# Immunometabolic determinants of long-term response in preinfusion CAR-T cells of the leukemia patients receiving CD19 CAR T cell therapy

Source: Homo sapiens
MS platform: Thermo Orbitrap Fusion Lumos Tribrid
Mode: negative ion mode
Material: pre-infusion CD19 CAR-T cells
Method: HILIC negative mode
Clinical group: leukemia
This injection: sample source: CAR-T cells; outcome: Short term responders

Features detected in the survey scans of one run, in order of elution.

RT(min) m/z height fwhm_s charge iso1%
5.84 174.9340 2.6e4 30 - -
5.86 310.9021 1.3e5 16 - -
5.86 294.8882 3.4e4 13 - -
5.87 256.9610 1.6e5 15 - -
5.87 202.0549 5.0e4 4 - -
5.89 290.8833 3.6e4 10 - -
5.89 112.9894 3.1e4 4 - -
5.89 160.9356 2.8e4 23 - -
5.90 202.0895 2.5e5 4 - -
5.90 317.0644 3.6e4 13 - -
5.90 257.9605 2.5e4 13 - -
5.91 146.9831 7.0e4 10 - -
5.93 268.8009 6.4e4 14 - -
5.93 270.7980 4.6e4 12 - -
5.93 202.0520 3.4e4 8 - -
5.93 148.9801 2.6e4 11 - -
5.93 119.9470 1.8e5 37 - -
5.93 172.8305 4.7e4 8 - -
5.94 168.8362 6.0e4 7 - -
5.94 243.9679 2.5e4 16 - -
5.95 89.0269 1.1e5 6 - -
5.95 370.8687 9.0e4 18 - -
5.95 121.9441 6.2e4 28 - -
5.95 266.8038 4.5e4 11 - -
5.95 175.0247 2.8e4 3 - -
5.96 115.0401 2.4e5 5 - -
5.98 116.0099 1.2e5 2 - -
5.98 171.0275 8.1e4 10 - -
5.98 171.9469 6.4e4 8 - -
5.98 174.0022 2.6e4 8 - -
5.99 257.9835 1.0e5 8 - -
5.99 89.0277 5.0e4 13 - -
5.99 89.0220 3.4e4 12 - -
5.99 75.0104 2.8e4 9 - -
6.00 227.0164 4.5e4 3 - -
6.00 225.0193 4.1e4 3 - -
6.00 252.0382 2.5e4 2 - -
6.01 277.0885 1.5e5 6 1 12
6.01 202.4746 1.0e5 4 - -
6.01 201.6871 6.3e4 5 - -
6.01 202.0282 4.3e4 5 - -
6.01 89.8134 3.4e4 6 - -
6.01 202.1312 2.9e4 3 - -
6.01 256.0590 2.8e4 8 - -
6.01 359.0916 2.8e4 4 - -
6.02 165.0815 1.7e5 7 - -
6.02 201.3521 4.7e4 8 - -
6.02 179.0908 4.6e4 9 - -
6.02 241.0911 3.9e4 7 - -
6.02 263.0727 3.1e4 6 - -
6.02 341.0368 2.8e4 9 - -
6.02 72.9931 2.8e5 9 - -
6.02 202.0612 2.3e5 11 - -
6.02 165.0657 1.3e5 7 - -
6.02 202.0461 7.7e4 4 - -
6.02 202.1156 4.5e4 4 - -
6.02 201.9585 2.9e4 28 - -
6.03 116.0099 1.3e5 3 - -
6.03 261.0627 1.3e5 9 - -
6.03 218.1033 6.9e4 10 - -
6.03 87.0200 6.8e4 10 - -
6.03 334.0340 6.4e4 5 1 21
6.03 432.9534 5.1e4 7 - -
6.03 181.0700 4.9e4 9 - -
6.03 113.9890 4.8e4 37 - -
6.03 175.0247 4.0e4 9 - -
6.03 302.0548 4.0e4 15 - -
6.03 76.0121 2.9e4 17 - -
6.03 100.9337 2.8e4 9 - -
6.04 115.0401 2.8e5 6 - -
6.04 202.0580 1.8e5 3 - -
6.04 394.0552 1.5e5 7 1 25
6.04 166.0719 1.1e5 7 - -
6.04 72.0091 9.7e4 9 - -
6.04 303.1097 7.7e4 9 - -
6.04 202.1088 4.9e4 4 - -
6.04 341.9659 4.8e4 10 - -
6.04 202.1390 3.2e4 4 - -
6.04 493.1014 2.7e4 7 - -
6.04 127.0513 2.5e4 32 - -
6.05 290.9686 9.9e4 9 - -
6.05 323.0642 9.3e4 9 - -
6.05 202.0500 6.2e4 4 - -
6.05 202.4731 6.0e4 8 - -
6.05 285.0990 4.7e4 9 - -
6.05 398.1236 3.7e4 11 - -
6.05 429.1254 2.7e4 5 - -
6.05 88.0404 2.7e4 14 - -
6.05 203.0818 2.6e4 5 - -
6.06 339.0399 2.3e5 9 1 18
6.06 435.1422 1.6e5 7 1 19
6.06 267.0654 6.7e4 9 - -
6.06 517.1452 6.5e4 7 - -
6.06 387.0399 5.0e4 9 - -
6.06 164.7828 3.1e4 9 - -
6.06 268.1302 3.0e4 10 - -
6.06 202.0375 2.8e4 12 - -
6.06 165.3665 2.7e4 7 - -
6.07 305.0367 6.0e4 11 - -
6.07 372.0783 3.1e4 17 - -
6.07 116.9343 2.5e4 12 - -
6.08 87.0088 2.7e5 7 - -
6.08 285.9997 1.3e5 12 - -
6.08 202.1026 6.0e4 8 - -
6.08 201.6823 5.9e4 8 - -
6.08 289.9922 4.9e4 12 - -
6.08 268.9630 3.5e4 12 - -
6.08 167.0359 2.9e4 138 - -
6.08 110.0360 2.7e4 159 - -
6.08 227.9729 2.6e4 16 - -
6.09 289.9990 4.6e4 12 - -
6.09 123.0220 2.5e4 31 - -
6.10 329.0811 2.3e5 9 1 13
6.10 115.0037 1.8e5 27 - -
6.10 116.0099 1.3e5 4 - -
6.10 246.0747 3.5e4 7 - -
6.10 361.0221 3.0e4 11 - -
6.10 375.0700 2.5e4 12 - -
6.10 217.0028 2.2e5 20 - -
6.10 94.9806 1.9e5 27 - -
6.10 250.0525 1.7e5 12 - -
6.10 353.2125 3.0e4 10 - -
6.10 236.9712 2.5e4 14 - -
6.11 411.0843 7.4e4 8 - -
6.11 114.9363 4.8e4 24 - -
6.12 235.9535 2.3e5 31 - -
6.12 234.9758 8.0e4 18 - -
6.12 202.0531 7.8e4 2 - -
6.12 217.0294 3.5e4 13 - -
6.13 87.0088 2.8e5 4 - -
6.13 282.0843 1.1e5 11 - -
6.13 201.6858 5.4e4 5 - -
6.13 156.9445 3.7e4 41 - -
6.13 202.0282 3.2e4 10 - -
6.13 155.9470 3.1e4 20 - -
6.14 116.0099 1.2e5 8 - -
6.15 313.9310 1.4e5 29 - -
6.15 232.9749 7.6e4 10 1 28
6.15 278.0004 6.0e4 33 - -
6.15 201.0258 3.5e4 21 - -
6.15 214.9681 3.0e4 16 - -
6.15 242.0515 2.6e4 10 - -
6.16 131.0350 2.3e5 7 - -
6.16 165.0340 1.7e5 8 - -
6.16 103.0037 1.5e5 10 - -
6.16 292.9458 1.1e5 15 - -
6.16 315.9276 4.0e4 11 - -
6.16 230.9162 3.3e4 10 - -
6.16 237.9506 2.6e4 31 - -
6.16 178.9730 2.6e4 12 - -
6.17 115.0401 2.6e5 14 - -
6.17 72.9931 2.5e5 25 - -
6.17 116.0255 2.2e5 21 - -
6.17 121.0296 1.7e5 9 - -
6.17 173.9574 1.2e5 21 - -
6.17 202.0994 1.0e5 8 - -
6.17 202.0452 6.7e4 6 - -
6.17 104.0100 5.2e4 9 - -
6.17 202.1087 3.4e4 12 - -
6.17 223.1067 3.4e4 9 - -
6.17 299.0063 3.1e4 10 - -
6.18 87.0088 2.6e5 23 - -
6.18 165.1483 2.4e5 12 1 8
6.18 100.0040 1.8e5 104 - -
6.18 174.9546 7.9e4 18 - -
6.19 247.1514 9.0e4 9 - -
6.19 338.9641 5.9e4 10 - -
6.19 178.9838 3.6e4 12 - -
6.20 202.1148 2.8e4 7 - -
6.21 290.8834 2.8e4 10 - -
6.22 314.9281 2.1e5 10 - -
6.22 334.9385 7.1e4 10 1 25
6.22 360.9458 2.8e4 9 - -
6.22 187.0977 8.2e4 12 - -
6.22 374.8946 6.2e4 10 - -
6.22 254.9065 4.8e4 9 - -
6.22 257.9605 3.6e4 9 - -
6.22 414.8874 3.4e4 8 - -
6.22 316.9815 2.9e4 9 - -
6.22 258.9578 2.8e4 8 - -
6.22 255.9606 2.5e4 10 - -
6.23 254.9609 2.4e5 11 - -
6.23 278.9975 4.6e4 10 - -
6.23 197.9636 4.0e4 7 - -
6.23 434.8613 3.3e4 9 - -
6.23 197.9940 3.2e4 14 - -
6.23 316.9259 2.8e4 9 - -
6.24 143.9914 1.1e5 11 - -
6.24 276.9428 8.7e4 10 - -
6.24 232.9790 8.2e4 17 - -
6.24 118.9695 6.3e4 24 - -
6.24 257.0279 3.6e4 5 - -
6.25 256.9609 2.2e5 10 - -
6.25 215.0325 9.7e4 13 - -
6.25 236.9528 9.1e4 10 - -
6.25 336.9099 8.4e4 9 - -
6.25 358.9462 8.3e4 8 - -
6.25 336.9643 7.3e4 10 - -
6.25 418.9131 6.2e4 8 - -
6.25 396.9308 5.5e4 9 - -
6.25 133.0143 4.6e4 5 - -
6.25 469.0293 4.3e4 4 - -
6.25 358.8918 4.2e4 6 - -
6.25 194.9399 4.1e4 10 - -
6.25 440.9494 3.6e4 6 - -
6.25 159.9864 3.4e4 4 - -
6.25 500.9160 2.9e4 6 - -
6.25 314.8734 2.7e4 8 - -
6.25 396.8766 2.5e4 7 - -
6.26 223.0199 2.5e5 8 1 9
6.26 305.0232 2.2e5 7 1 11
6.26 116.9725 1.7e5 24 - -
6.26 387.0263 1.1e5 5 - -
6.26 156.9909 1.0e5 9 - -
6.26 141.0199 9.4e4 6 - -
6.26 157.0118 6.3e4 5 - -
6.26 170.0070 5.3e4 4 - -
6.26 75.0106 3.4e4 7 - -
6.26 112.9891 2.9e4 10 - -
6.26 212.0901 2.5e4 10 - -
6.26 221.0041 2.5e4 7 - -
6.27 268.0802 7.2e4 3 - -
6.28 307.0325 2.1e5 3 - -
6.29 143.0264 1.8e5 6 - -
6.29 200.9854 1.3e5 3 - -
6.29 367.0007 1.2e5 3 - -
6.29 391.0454 1.2e5 2 - -
6.29 228.0042 7.2e4 4 - -
6.29 241.0032 4.2e4 5 - -
6.29 254.0197 3.8e4 2 - -
6.30 475.0577 2.4e5 3 - -
6.30 179.0031 1.5e5 6 - -
6.30 394.0197 1.2e5 3 - -
6.30 325.0160 1.1e5 3 - -
6.30 619.0920 1.0e5 3 - -
6.30 308.0359 9.7e4 3 - -
6.30 597.1103 9.0e4 2 - -
6.30 533.0166 7.0e4 3 - -
6.30 323.0369 6.8e4 3 - -
6.30 431.0940 6.4e4 3 - -
6.30 295.0098 5.8e4 3 - -
6.30 511.0343 5.7e4 2 - -
6.30 372.0379 5.3e4 2 - -
6.30 286.0540 5.1e4 3 - -
6.30 641.0730 5.0e4 3 - -
6.30 232.0380 5.0e4 3 - -
6.30 350.0558 4.2e4 3 - -
6.30 372.9874 3.9e4 5 - -
6.30 303.0342 3.7e4 3 - -
6.30 538.0544 3.2e4 2 - -
6.30 283.0351 3.0e4 4 - -
6.30 469.0497 2.9e4 2 - -
6.31 409.1122 2.4e5 4 1 16
6.31 118.0257 1.0e5 2 - -
6.31 181.0005 5.0e4 5 - -
6.32 264.0719 1.8e5 4 - -
6.32 91.0302 1.1e5 5 - -
6.32 178.2919 8.2e4 5 - -
6.32 281.0521 5.3e4 3 - -
6.32 220.9697 1.2e5 5 - -
6.32 649.1190 8.8e4 4 - -
6.32 424.0464 4.4e4 4 - -
6.32 202.8091 3.8e4 12 - -
6.32 120.7074 3.7e4 3 - -
6.32 121.3828 3.6e4 3 - -
6.32 204.0510 3.5e4 4 - -
6.32 134.8949 3.0e4 6 - -
6.32 372.0075 3.0e4 5 - -
6.32 563.0427 2.8e4 4 - -
6.33 505.0841 2.1e5 4 - -
6.33 76.0484 1.8e5 5 - -
6.33 261.0529 1.2e5 5 - -
6.33 316.0822 9.3e4 4 - -
6.33 627.1358 6.7e4 4 - -
6.33 338.0642 6.5e4 5 - -
6.33 671.1013 5.3e4 3 - -
6.33 75.0421 4.2e4 4 - -
6.33 201.3524 3.9e4 17 - -
6.33 333.0610 3.4e4 4 - -
6.33 482.0974 3.2e4 2 - -
6.33 518.1096 3.0e4 4 - -
6.34 330.1110 1.9e5 5 - -
6.34 201.6854 1.4e5 5 - -
6.34 105.0743 1.3e5 5 - -
6.34 87.0637 1.0e5 4 - -
6.34 294.1003 1.0e5 4 - -
6.34 99.0088 1.0e5 7 - -
6.34 150.8162 8.0e4 3 - -
6.34 229.0478 7.0e4 4 - -
6.34 397.0271 5.4e4 5 - -
6.34 355.0425 5.2e4 4 - -
6.34 199.0231 4.7e4 8 - -
6.34 124.0040 3.7e4 8 - -
6.34 548.1356 3.6e4 4 - -
6.35 535.1107 2.6e5 4 - -
6.35 202.0962 2.4e5 5 - -
6.35 130.0874 1.6e5 22 - -
6.35 233.0738 1.5e5 5 - -
6.35 346.1094 1.5e5 4 - -
6.35 121.0526 1.5e5 3 - -
6.35 231.0112 1.2e5 7 - -
6.35 202.0994 1.2e5 8 - -
6.35 161.0456 1.2e5 12 - -
6.35 202.1024 1.1e5 6 - -
6.35 133.0603 9.0e4 4 - -
6.35 324.1276 8.1e4 3 - -
6.35 202.1058 7.8e4 5 - -
6.35 679.1447 7.5e4 3 - -
6.35 201.0710 6.6e4 8 - -
6.35 149.0642 6.3e4 3 - -
6.35 257.0193 6.0e4 5 - -
6.35 385.0687 5.2e4 5 - -
6.35 189.0263 4.8e4 3 - -
6.35 250.9960 4.8e4 5 - -
6.35 352.0931 4.5e4 13 - -
6.35 512.1244 3.2e4 2 - -
6.35 89.8136 3.0e4 12 - -
6.35 293.0112 3.0e4 5 - -
6.35 175.0571 2.8e4 3 - -
6.35 371.0993 2.7e4 4 - -
6.35 593.0708 2.5e4 4 - -
6.36 543.1552 2.7e5 4 - -
6.36 565.1370 2.1e5 3 - -
6.36 368.0912 1.7e5 4 - -
6.36 172.0494 1.4e5 5 - -
6.36 382.1192 1.4e5 7 - -
6.36 320.0301 1.2e5 4 - -
6.36 360.1373 1.2e5 5 - -
6.36 236.0482 1.0e5 5 - -
6.36 355.1319 9.5e4 3 - -
6.36 333.1499 9.5e4 5 - -
6.36 209.0291 8.3e4 5 - -
6.36 258.0303 7.8e4 7 - -
6.36 709.1711 6.8e4 3 - -
6.36 578.1617 5.8e4 3 - -
6.36 427.0531 5.2e4 5 - -
6.36 731.1540 4.1e4 4 - -
6.36 542.1513 3.7e4 4 - -
6.36 211.0259 3.4e4 3 - -
6.36 287.0455 3.1e4 2 - -
6.37 202.4755 8.9e4 5 - -
6.37 151.3269 5.0e4 5 - -
6.37 739.1973 3.8e4 2 - -
6.37 125.0357 3.1e4 14 - -
6.38 202.1088 4.7e4 4 - -
6.38 233.0085 3.5e4 8 - -
6.39 368.1562 1.5e5 8 1 19
6.39 451.0982 1.2e5 3 - -
6.39 421.0715 8.1e4 4 - -
6.39 181.0762 3.6e4 7 - -
6.39 464.1222 3.5e4 6 - -
6.39 127.9966 2.9e4 7 - -
6.39 112.9879 2.8e4 8 - -
6.40 337.0590 2.7e5 5 - -
6.40 127.0013 1.1e5 8 - -
6.40 419.0623 9.9e4 4 - -
6.40 295.0645 8.5e4 5 - -
6.40 194.9889 6.1e4 12 - -
6.40 368.9998 4.6e4 8 - -
6.40 501.0647 4.3e4 4 - -
6.40 389.0355 4.3e4 6 - -
6.40 533.1010 3.6e4 4 - -
6.40 254.0522 3.5e4 5 - -
6.40 313.0146 2.6e4 6 - -
6.40 503.0742 2.5e4 5 - -
6.41 133.0520 2.9e4 11 - -
6.42 387.0262 1.5e5 4 - -
6.42 307.0325 1.1e5 5 - -
6.42 469.0293 5.4e4 4 - -
6.42 267.0654 4.4e4 8 - -
6.42 432.0868 3.6e4 5 - -
6.42 440.9494 3.4e4 5 - -
6.42 257.0279 2.8e4 6 - -
6.42 186.0815 2.7e4 4 - -
6.43 187.0806 2.5e5 10 1 10
6.43 141.0221 1.3e5 5 - -
6.43 350.0834 7.1e4 6 - -
6.43 143.0211 6.7e4 9 - -
6.43 142.0873 5.4e4 9 - -
6.45 115.0401 2.4e5 8 - -
6.45 116.9725 1.2e5 9 - -
6.45 143.9914 7.9e4 9 - -
6.45 208.0589 4.0e4 7 - -
6.45 75.0106 3.1e4 6 - -
6.46 358.9461 6.0e4 6 - -
6.46 418.9133 3.6e4 5 - -
6.46 168.0667 3.4e4 10 - -
6.46 358.8919 2.8e4 5 - -
6.46 250.9815 8.8e4 6 - -
6.46 173.0041 4.3e4 7 - -
6.46 299.0064 3.7e4 6 - -
6.47 235.9535 1.5e5 5 - -
6.47 286.9119 1.5e5 5 - -
6.47 244.0357 8.7e4 6 - -
6.47 370.8688 7.7e4 7 1 22
6.47 288.9089 6.5e4 5 - -
6.47 336.9099 5.4e4 5 - -
6.47 119.9470 4.5e4 6 - -
6.47 336.9643 4.3e4 6 - -
6.47 396.9307 4.3e4 5 - -
